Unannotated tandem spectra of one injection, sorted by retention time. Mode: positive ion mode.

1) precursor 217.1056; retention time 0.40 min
217.1057 (999), 125.0611 (180), 194.9472 (93),
131.0042 (53), 212.9472 (32), 153.0098 (27),
86.9772 (24), 120.0669 (21), 109.0628 (19),
177.0110 (19)

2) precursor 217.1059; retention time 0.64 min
217.1044 (999), 125.0604 (112), 177.0095 (57),
149.0156 (51), 97.0265 (49), 194.9427 (49),
212.9529 (42), 84.9605 (41), 118.9993 (40),
190.0959 (40), 148.9888 (36), 182.1439 (33),
141.0230 (31)

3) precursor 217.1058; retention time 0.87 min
217.1051 (999), 194.9442 (119), 125.0616 (103),
131.0004 (49), 177.0077 (49), 84.9620 (36),
149.0117 (34), 176.9343 (28), 134.9372 (28),
120.9810 (26), 177.0522 (26), 122.9750 (23),
92.0445 (23)

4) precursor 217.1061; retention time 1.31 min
217.1057 (999), 149.0105 (136), 194.9434 (117),
125.0617 (80), 130.9999 (74), 176.9324 (67),
176.9985 (63), 129.0179 (43), 180.9207 (37),
140.9788 (34)

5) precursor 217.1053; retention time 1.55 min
217.1057 (999), 125.0586 (186), 194.9445 (137),
167.0206 (71), 131.0003 (62), 84.9462 (57),
137.0165 (55), 171.0358 (52), 193.9502 (52),
148.9950 (50), 105.0429 (49), 163.0350 (46),
116.9683 (42), 88.9930 (36), 107.0508 (34),
200.9939 (33), 173.0740 (32), 189.0986 (32),
153.0111 (32), 161.0132 (32), 126.0498 (31),
212.9517 (29)

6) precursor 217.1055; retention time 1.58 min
217.1052 (999), 125.0596 (365), 194.9432 (152),
84.9595 (100), 149.0096 (82), 186.9302 (67),
102.9434 (51), 167.0224 (49), 128.0066 (45),
102.0130 (44), 188.9703 (43), 193.9488 (43),
212.9508 (42), 152.9618 (42), 116.9658 (38)

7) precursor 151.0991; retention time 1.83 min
136.0761 (999), 151.1001 (225), 137.0817 (187),
93.0569 (163), 108.0800 (147), 122.0592 (121),
91.0533 (67), 109.0670 (54), 105.0441 (43)

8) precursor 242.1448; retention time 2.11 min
186.0820 (999), 158.0497 (905), 242.1441 (720),
200.0984 (489), 116.0276 (239), 110.0469 (121),
85.0492 (93), 201.0986 (64), 96.0563 (61),
187.0801 (58), 158.0773 (53), 144.0616 (52),
138.0773 (49), 91.0365 (43)

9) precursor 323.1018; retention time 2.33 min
323.1003 (999), 178.0992 (227), 282.1448 (145),
151.0980 (108), 264.1360 (98), 152.1167 (95),
204.0776 (89), 149.0741 (85), 162.0747 (68),
196.1074 (52), 222.0859 (52), 238.1576 (40),
235.1098 (40), 166.1223 (37), 223.1398 (28),
240.0977 (27), 116.0907 (26), 157.0605 (26),
193.9988 (25), 129.0746 (24), 237.9725 (22),
134.0748 (21)

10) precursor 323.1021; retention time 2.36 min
323.1010 (999), 178.0987 (289), 152.1186 (177),
204.0743 (111), 196.1097 (107), 222.0854 (100),
149.0723 (86), 282.1412 (78), 264.1348 (60),
123.0941 (50), 136.1002 (43), 240.0998 (37),
221.1279 (32), 190.0480 (29), 242.0614 (26),
238.1572 (24), 119.0006 (23), 128.0590 (22),
262.0704 (20), 162.0777 (19), 145.0174 (19),
185.0497 (18)

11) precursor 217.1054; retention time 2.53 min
217.1061 (999), 125.0597 (163), 149.0150 (77),
200.1996 (59), 97.0298 (44), 177.0129 (39),
131.0051 (25), 98.9819 (24), 90.9422 (23),
137.0510 (23), 146.9713 (21), 117.0591 (20),
99.0361 (19), 215.0224 (19), 91.0550 (19),
106.0816 (18), 204.7700 (18), 184.8996 (18),
84.9621 (18), 130.9338 (17), 72.9369 (16)

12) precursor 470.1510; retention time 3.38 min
320.0932 (999), 110.0605 (281), 242.0340 (195),
136.0395 (144), 205.0513 (104), 260.0442 (89),
224.0239 (82), 228.0181 (68), 303.0648 (66),
321.0947 (56), 246.0287 (47), 197.0533 (45)

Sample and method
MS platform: maXis
Run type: standard
Method: LC-MS/MS, qTOF maXis II HD
Material: pesticide standard mix 9
Study: Pesticide standards on the qTOF Maxis II HD in positive and negative ionisation mode. Collected for the EU project 3D-Plant2Cells
Repository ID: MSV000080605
